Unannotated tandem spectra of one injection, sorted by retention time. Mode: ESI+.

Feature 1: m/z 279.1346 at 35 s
**above 60% of base peak** 116.0695 / 136.0760 / 279.1360
**5-25%** 119.0522 / 117.0743 / 137.0747 / 234.1113 / 205.0183 / 200.0035 / 262.1070 / 260.0679 / 233.0813 / 238.0334 / 114.1065 / 142.0204 / 163.0308 / 166.0894 / 135.0744

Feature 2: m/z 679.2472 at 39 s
**above 60% of base peak** 365.1368
**25-60%** 337.1058
**5-25%** 366.1413 / 367.1369 / 338.1068 / 216.8396
**below 5%** 191.0048 / 116.0712 / 220.1027 / 243.0281 / 265.0883 / 414.0580 / 339.1109 / 429.0291 / 507.5202 / 366.6514 / 295.0104 / 465.9910

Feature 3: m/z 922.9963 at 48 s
**above 60% of base peak** 789.9914
**25-60%** 677.9767 / 565.9619
**5-25%** 247.9343 / 250.9147 / 321.9285 / 319.9390 / 678.9716 / 339.9368 / 790.9922 / 657.9667 / 807.9965 / 675.9682 / 545.9490 / 185.9505 / 229.9234 / 341.9252 / 677.9078

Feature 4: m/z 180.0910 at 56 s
**above 60% of base peak** 171.0846 / 180.0935
**25-60%** 124.0519
**5-25%** 172.0834 / 142.0581 / 151.0688 / 125.0961 / 132.9963 / 143.0725 / 158.1146 / 145.0493 / 126.0807 / 135.0583 / 140.0599 / 141.0195 / 123.0423 / 118.0481 / 159.0708

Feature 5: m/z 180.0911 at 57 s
**above 60% of base peak** 171.0860 / 180.0906
**5-25%** 124.0478 / 143.1047 / 125.0957 / 118.0414 / 135.0559 / 111.0142 / 162.0549 / 133.0201 / 168.0719 / 146.0293 / 152.0554 / 98.9858 / 109.0165 / 173.0445 / 116.0675 / 127.0515

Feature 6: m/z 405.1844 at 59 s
**above 60% of base peak** 263.0818 / 199.0643 / 217.0735 / 245.0659
**25-60%** 359.1730
**5-25%** 136.0811 / 304.1040 / 405.1794 / 218.0323 / 227.0575 / 235.0859 / 261.0025 / 403.1802 / 375.1477 / 403.2270 / 220.0778 / 196.9907 / 325.0664

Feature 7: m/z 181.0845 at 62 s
**above 60% of base peak** 124.0512
**25-60%** 113.9625 / 171.0858 / 159.9732 / 166.0476 / 109.0428 / 128.0315
**5-25%** 152.0488 / 161.0113 / 113.9850 / 118.0477 / 121.9922 / 177.9710 / 100.9838 / 141.9598 / 175.0635 / 139.0590 / 173.0519

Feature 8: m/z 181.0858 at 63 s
**above 60% of base peak** 181.0825
**5-25%** 141.9603 / 159.9666 / 131.9760
**below 5%** 165.0870 / 167.0545 / 79.9120 / 95.9677 / 162.0854 / 172.9401 / 119.0839 / 151.0008 / 171.0887 / 172.0555 / 177.9802 / 139.9592 / 105.0279 / 137.9628

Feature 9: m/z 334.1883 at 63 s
**above 60% of base peak** 149.0596
**5-25%** 150.0647 / 105.0334
**below 5%** 149.0277

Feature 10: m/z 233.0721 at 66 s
**above 60% of base peak** 105.0346 / 218.0546 / 139.0125 / 158.0986 / 95.0595 / 119.0953 / 121.0734 / 163.0274 / 200.0676 / 204.0895 / 217.1055 / 186.0425 / 215.1017
**25-60%** 180.2346 / 186.1638 / 197.0145 / 231.0776 / 169.1126

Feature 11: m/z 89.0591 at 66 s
**above 60% of base peak** 89.0598
**5-25%** 87.0025 / 86.0080

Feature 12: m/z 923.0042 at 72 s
**above 60% of base peak** 923.0126
**25-60%** 789.9911 / 677.9771
**5-25%** 247.9324 / 565.9573 / 319.9317 / 545.9627 / 657.9644 / 245.9366 / 453.9453 / 341.9373 / 451.9518 / 321.9348 / 678.9652 / 431.9471 / 790.9917 / 256.9701
**below 5%** 259.9428

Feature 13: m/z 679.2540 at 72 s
**above 60% of base peak** 365.1385
**25-60%** 337.1050
**5-25%** 366.1448 / 338.1126
**below 5%** 287.9787 / 212.0883 / 525.5837 / 601.7051 / 631.1307 / 303.1653 / 600.5280 / 284.3320 / 473.0414 / 578.0118 / 321.1133 / 334.0160 / 412.9414 / 491.1467

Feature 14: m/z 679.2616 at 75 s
**above 60% of base peak** 365.1382
**25-60%** 337.1036 / 366.1418
**5-25%** 338.1161 / 365.0877
**below 5%** 209.0834 / 139.0397 / 536.0564 / 367.1327 / 541.0679 / 105.0324 / 492.7563 / 365.2056 / 419.9610

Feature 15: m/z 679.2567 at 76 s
**above 60% of base peak** 365.1363
**25-60%** 337.1040
**5-25%** 366.1382 / 338.1017 / 367.1451
**below 5%** 139.9808 / 337.0551 / 353.0803 / 451.0493 / 308.1526 / 434.0255 / 580.3783 / 599.7783

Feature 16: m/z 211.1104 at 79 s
**above 60% of base peak** 211.1090 / 149.0602
**5-25%** 122.0980 / 167.1175 / 152.0345 / 105.0310 / 150.0653 / 194.0804 / 175.0914 / 186.9625 / 122.0659 / 136.0772 / 149.0359 / 187.1093 / 140.1279 / 151.1099 / 141.0966 / 168.9474

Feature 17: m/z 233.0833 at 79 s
**above 60% of base peak** 105.0329
**25-60%** 188.0731 / 107.0852 / 210.9252 / 200.0335 / 204.0407 / 215.0199 / 113.0533 / 163.0771 / 197.1113 / 136.9493 / 127.0080 / 179.7886 / 209.0694 / 184.0359
**5-25%** 159.9765 / 105.0109

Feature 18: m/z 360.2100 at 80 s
**above 60% of base peak** 163.0779
**5-25%** 227.1740 / 105.0334 / 164.0853 / 360.2151 / 176.0344 / 277.0990 / 325.1761 / 142.0496 / 254.0920 / 127.0473 / 195.0491 / 288.9724 / 194.0171 / 289.0180 / 183.0902 / 276.1432 / 358.1118

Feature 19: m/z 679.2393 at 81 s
**above 60% of base peak** 365.1352
**25-60%** 337.1063
**5-25%** 366.1358 / 338.1091
**below 5%** 365.0629 / 484.9777 / 484.0687 / 568.9917

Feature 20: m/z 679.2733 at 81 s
**above 60% of base peak** 365.1338
**25-60%** 337.1035 / 366.1414
**5-25%** 338.1128 / 365.0922
**below 5%** 365.0608 / 367.1507 / 149.0576 / 233.0100 / 414.1093 / 545.9464

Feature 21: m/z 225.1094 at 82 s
**above 60% of base peak** 225.1086
**5-25%** 179.0662 / 207.0611 / 141.9581 / 119.0313 / 149.0608 / 189.0165 / 191.0434 / 84.0794 / 143.0699 / 179.0932 / 161.0603 / 180.0749 / 91.0322 / 131.0492 / 180.9993 / 198.0245 / 208.0676

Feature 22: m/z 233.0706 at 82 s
**above 60% of base peak** 179.0070 / 209.0638 / 111.0432
**25-60%** 215.0189 / 102.0498 / 160.9987 / 163.0807 / 138.0501 / 211.9408 / 218.0626 / 190.9618 / 197.0167 / 211.0329 / 230.9962 / 209.0329 / 105.0328 / 221.0433

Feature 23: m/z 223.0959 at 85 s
**above 60% of base peak** 223.0944
**5-25%** 121.1077 / 207.0676 / 159.0369 / 182.9597 / 136.9322 / 96.0445 / 201.9602 / 188.1211 / 195.0158 / 105.0302 / 187.0060 / 177.0617 / 196.2522 / 172.9540 / 162.0574 / 188.0118 / 123.0729

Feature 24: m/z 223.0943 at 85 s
**above 60% of base peak** 223.0945
**5-25%** 188.1253 / 130.0866 / 132.0454 / 201.0784 / 212.0680 / 77.0409 / 200.8563 / 109.1033 / 156.9798 / 84.0814 / 186.0755 / 191.0359 / 211.0707 / 177.0296 / 123.0437 / 218.0969 / 158.0118

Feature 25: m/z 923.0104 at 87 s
**above 60% of base peak** 923.0139
**25-60%** 677.9782 / 789.9920
**5-25%** 247.9318 / 321.9279 / 453.9538 / 565.9580 / 341.9338 / 299.9316 / 319.9356 / 545.9565 / 250.9145 / 678.9658 / 451.9555
**below 5%** 566.9479 / 675.9739 / 245.9349 / 248.9283

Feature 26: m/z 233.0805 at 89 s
**above 60% of base peak** 233.0778
**5-25%** 105.0317 / 162.9871 / 215.0239 / 210.0172 / 215.9962 / 178.0694 / 206.0137 / 221.0219 / 186.1518 / 216.1098 / 95.0362 / 144.0999 / 216.0248 / 119.0857 / 179.0024 / 182.0033 / 168.0454

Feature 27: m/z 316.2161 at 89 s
**above 60% of base peak** 149.0601
**5-25%** 150.0653 / 105.0345

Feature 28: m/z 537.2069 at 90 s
**above 60% of base peak** 337.1057
**5-25%** 338.1070 / 223.0903 / 187.0737 / 225.1075
**below 5%** 296.1234 / 393.7189 / 511.0251 / 339.1057 / 338.0726 / 406.9767 / 229.0476 / 241.8876 / 507.4887 / 261.0073 / 351.0422 / 435.1711 / 123.0439

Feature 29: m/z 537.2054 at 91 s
**above 60% of base peak** 337.1032
**25-60%** 338.1090
**5-25%** 225.1103 / 223.0989
**below 5%** 535.1318 / 403.1632 / 186.9675 / 271.1212 / 232.1603 / 444.0967 / 323.0703

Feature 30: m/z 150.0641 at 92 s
**above 60% of base peak** 105.0328 / 150.0630
**25-60%** 132.0061
**5-25%** 146.0281 / 148.0542 / 127.0534 / 123.0807

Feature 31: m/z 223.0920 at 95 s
**above 60% of base peak** 223.0950
**5-25%** 136.0787 / 131.0057 / 126.9950 / 184.0876 / 108.0903 / 132.0440 / 202.9831 / 210.8999 / 211.0518
**below 5%** 134.0610 / 156.9841 / 166.9839 / 117.0556 / 141.9659 / 207.0641 / 182.0877 / 186.0430

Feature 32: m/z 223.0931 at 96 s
**above 60% of base peak** 223.0940
**below 5%** 136.0760 / 179.1442 / 211.0374 / 198.1290 / 129.0409 / 199.0345 / 205.0756 / 215.0225 / 179.0788 / 198.9621 / 199.0600 / 176.0697 / 155.0675 / 166.0239 / 178.0873 / 178.9976 / 189.1251

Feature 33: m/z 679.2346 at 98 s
**above 60% of base peak** 365.1362 / 337.1065
**5-25%** 338.1104 / 366.1413 / 473.7336
**below 5%** 289.8514 / 319.0323 / 423.4737 / 215.0512 / 269.0948 / 339.1153 / 207.0015 / 208.0402 / 223.0719

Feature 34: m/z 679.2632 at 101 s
**above 60% of base peak** 365.1362
**25-60%** 337.1045 / 366.1394
**5-25%** 338.1081
**below 5%** 267.0515 / 291.0812 / 223.0779 / 322.0887 / 339.1115 / 260.9953 / 391.0609 / 537.2783 / 471.4363 / 163.0512 / 327.7217 / 367.1224 / 539.6570 / 676.8356

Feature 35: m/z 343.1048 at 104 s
**above 60% of base peak** 163.0756
**5-25%** 105.0342 / 181.0559 / 228.1329 / 200.1395 / 343.1077 / 86.0957 / 227.1776 / 229.1207 / 199.0705
**below 5%** 282.0468 / 217.0408 / 249.1109 / 199.1799 / 193.0443 / 270.0145 / 166.0641 / 85.0322

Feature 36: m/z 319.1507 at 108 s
**above 60% of base peak** 319.1519 / 277.1293
**25-60%** 231.0769
**5-25%** 151.0622 / 150.0593 / 302.1194 / 145.0255 / 257.1084 / 284.1090 / 278.1316 / 233.1360 / 285.0645 / 317.0707 / 162.0620 / 266.7324 / 149.0592 / 317.1767 / 97.0307

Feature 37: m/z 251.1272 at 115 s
**above 60% of base peak** 251.1267
**5-25%** 206.1150 / 195.0514 / 132.0814 / 178.0857 / 146.0650 / 222.1880 / 114.1028 / 176.0322 / 203.0539
**below 5%** 191.0173 / 193.0865 / 150.0884 / 125.0645 / 217.0349 / 105.0333 / 184.0461 / 233.1303

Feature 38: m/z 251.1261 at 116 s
**above 60% of base peak** 251.1239
**5-25%** 114.1029 / 206.1212 / 115.0575 / 132.0819 / 209.1104 / 101.0328 / 146.1169
**below 5%** 178.1349 / 238.0951 / 79.0566 / 152.0580 / 171.1137 / 177.0125 / 217.0426 / 104.0735 / 148.9666 / 178.0861

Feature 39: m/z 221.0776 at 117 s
**above 60% of base peak** 221.0760
**5-25%** 105.0366 / 182.0563 / 130.0640 / 193.0135 / 201.0080 / 207.0555 / 217.9699 / 205.0952 / 150.0436 / 136.1146 / 205.1314 / 188.0212 / 215.0195 / 219.0136
**below 5%** 148.0794

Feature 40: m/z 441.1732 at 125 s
**above 60% of base peak** 441.1717
**5-25%** 439.2157 / 337.1022 / 233.0702 / 243.1330 / 229.1535 / 246.0880 / 158.1013 / 397.1784
**below 5%** 231.0535 / 438.7073 / 211.0789 / 283.1538 / 127.0625 / 387.1670 / 204.0807 / 156.0791 / 239.0902

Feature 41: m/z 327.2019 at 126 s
**above 60% of base peak** 89.0599 / 133.0868 / 327.1990
**5-25%** 177.1115 / 179.0711 / 283.1753 / 195.1184 / 221.1361 / 196.1265 / 164.0881 / 300.1517 / 149.0577 / 221.0806 / 147.0837 / 256.0453 / 309.1330 / 226.1505 / 232.0309

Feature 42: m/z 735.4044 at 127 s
**above 60% of base peak** 735.4037 / 371.1919
**25-60%** 266.1482 / 274.1375
**5-25%** 169.0971 / 372.1958 / 195.1107 / 365.2135 / 664.3680 / 126.0573 / 177.0885 / 462.2802 / 141.1061 / 196.1160 / 267.1480 / 294.1746 / 567.3077 / 366.2217

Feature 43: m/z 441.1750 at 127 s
**above 60% of base peak** 441.1718
**5-25%** 315.1381 / 233.0818 / 414.1961 / 136.0741 / 231.0013 / 238.0126 / 439.2192 / 209.0794 / 284.3056
**below 5%** 323.0457 / 220.9057 / 301.0488 / 249.0904 / 293.1815 / 120.0788 / 168.0820 / 203.0550

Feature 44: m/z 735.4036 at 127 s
**above 60% of base peak** 735.4014 / 371.1929
**25-60%** 274.1384
**5-25%** 169.0975 / 372.1922 / 266.1522 / 169.1338 / 141.1015 / 199.1052 / 294.1817 / 177.0859 / 664.3677 / 462.2755 / 365.2164 / 373.1960 / 197.1303
**below 5%** 195.1153 / 567.3221

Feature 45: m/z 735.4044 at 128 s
**above 60% of base peak** 735.4001 / 371.1927
**25-60%** 169.0971
**5-25%** 337.2267 / 274.1400 / 266.1504 / 365.2205 / 372.1923 / 294.1768 / 141.1025 / 195.1144 / 366.2328 / 275.1376
**below 5%** 267.1529 / 295.1825 / 145.1044 / 183.0624 / 364.2062

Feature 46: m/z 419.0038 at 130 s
**above 60% of base peak** 419.0027
**5-25%** 209.0759 / 238.9810 / 221.0210 / 200.9884 / 149.0596 / 417.0769 / 233.0856 / 198.9924 / 181.0498 / 86.0950 / 326.9801 / 237.0288 / 214.0518 / 145.0068 / 165.0101 / 81.0296 / 163.0142

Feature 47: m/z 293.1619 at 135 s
**above 60% of base peak** 293.1649
**5-25%** 147.1253 / 107.0490 / 187.0372 / 159.0448 / 249.0910 / 265.0877 / 87.0511 / 139.0377 / 161.0640 / 130.1180 / 137.0657 / 247.0719
**below 5%** 260.1030 / 263.1105 / 139.0072 / 201.1205 / 84.0793

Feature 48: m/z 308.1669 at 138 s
**above 60% of base peak** 308.1643
**5-25%** 295.0999 / 217.0506 / 147.1218 / 189.0525 / 107.0527 / 299.1636 / 290.1581
**below 5%** 161.0553 / 216.0632 / 137.0608 / 201.0544 / 291.1383 / 120.0817 / 138.0632 / 155.0990 / 207.0764 / 289.1445

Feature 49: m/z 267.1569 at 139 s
**above 60% of base peak** 267.1582
**5-25%** 251.1271 / 249.1121 / 127.0746 / 109.1014 / 179.0053 / 239.0422 / 250.1156 / 137.0811 / 122.0969 / 82.0651 / 162.1104 / 84.0839 / 86.0973 / 105.0307 / 133.1052 / 171.0391 / 204.0717

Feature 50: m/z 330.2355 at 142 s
**above 60% of base peak** 149.0598
**5-25%** 213.1597 / 199.1458 / 173.1293 / 330.2376 / 185.1705 / 116.1060 / 171.1487 / 214.1689 / 259.0534 / 86.0945
**below 5%** 114.9158 / 132.1011 / 150.0609 / 105.0340 / 123.1172 / 172.1523 / 217.1537

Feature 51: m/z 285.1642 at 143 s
**above 60% of base peak** 285.1640
**25-60%** 147.1270
**5-25%** 107.0486 / 86.0991 / 283.1533 / 112.0489 / 207.0844 / 126.0908 / 161.0566 / 243.1421 / 220.0974 / 90.0809 / 263.0450 / 276.1532 / 208.0958 / 119.0843 / 133.0533 / 165.0733

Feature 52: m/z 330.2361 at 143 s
**above 60% of base peak** 149.0598
**5-25%** 105.0328 / 150.0643 / 213.1612 / 243.0920 / 239.1206 / 295.0600 / 119.0486 / 163.0773 / 116.1005 / 214.1592 / 123.0465 / 328.1389 / 173.1297
**below 5%** 149.1071 / 185.1683 / 201.1241 / 245.1186

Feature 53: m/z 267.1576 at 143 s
**above 60% of base peak** 267.1559
**5-25%** 209.1106 / 249.1071 / 243.0564 / 121.0652 / 230.0774 / 99.0456 / 194.0802
**below 5%** 175.0293 / 256.1246 / 209.0345 / 149.0615 / 138.9910 / 208.0984 / 115.0779 / 151.0417 / 245.0901 / 173.1020

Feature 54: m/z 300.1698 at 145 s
**above 60% of base peak** 300.1696
**25-60%** 193.1398
**5-25%** 217.0489 / 147.1250 / 202.1078 / 295.0954 / 157.1039 / 123.1157 / 113.0659 / 107.0476 / 216.0389 / 169.0770 / 213.1183 / 298.1751 / 159.0639 / 241.0785 / 263.0453 / 157.1354

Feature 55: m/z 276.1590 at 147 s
**above 60% of base peak** 276.1580
**25-60%** 131.1273
**5-25%** 265.0868 / 263.0714 / 114.0985 / 171.1282 / 171.0446 / 219.0845 / 187.0396 / 237.0898 / 157.1110 / 255.1483 / 120.0835 / 98.0580 / 107.0472 / 191.0866 / 274.2002 / 262.0794

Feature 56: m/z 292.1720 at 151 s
**above 60% of base peak** 292.1722
**5-25%** 131.1279 / 217.0486 / 107.0482 / 114.1020 / 218.0512 / 189.0560 / 213.1170
**below 5%** 207.0841 / 280.0742 / 283.1693 / 278.1388 / 157.1117 / 278.0193 / 218.1089 / 161.0635 / 120.0565 / 115.0876

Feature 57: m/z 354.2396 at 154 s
**above 60% of base peak** 354.2370
**25-60%** 352.1955
**5-25%** 237.1659 / 238.1647 / 238.0729 / 178.0883 / 150.0946 / 205.0900 / 200.9924 / 302.1662 / 276.2490 / 311.1924 / 206.0869 / 240.0838 / 137.0611 / 141.0530 / 310.1907 / 95.0839

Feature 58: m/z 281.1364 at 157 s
**above 60% of base peak** 281.1360
**5-25%** 225.1073 / 264.1638 / 139.0332 / 251.1249 / 123.1168
**below 5%** 113.1368 / 120.0769 / 263.1705 / 223.1308 / 141.1245 / 163.1106 / 221.1238 / 223.1696 / 125.0893 / 82.0734 / 217.1230 / 237.9519

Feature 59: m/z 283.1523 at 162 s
**above 60% of base peak** 283.1529 / 181.0500
**25-60%** 123.0408
**5-25%** 279.0616 / 237.0289 / 131.1297 / 99.0451 / 226.1785 / 219.1960 / 124.0460 / 189.0929 / 264.2075 / 105.0332 / 138.0359 / 147.1211 / 168.0613 / 167.0618 / 281.1585

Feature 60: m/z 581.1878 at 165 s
**above 60% of base peak** 267.1573 / 581.1870 / 251.0911
**25-60%** 337.1045
**5-25%** 181.0493 / 265.1400 / 331.0830 / 207.0659 / 237.0767 / 268.1577 / 253.0991 / 419.1389 / 269.1649 / 252.0978 / 420.1406 / 235.0590
**below 5%** 165.0538 / 191.0730

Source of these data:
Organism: Homo sapiens
Mass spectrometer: maXis
This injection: material: feces
Data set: Danone fermentation study
Keywords: fecal, fermentation, fermented foods
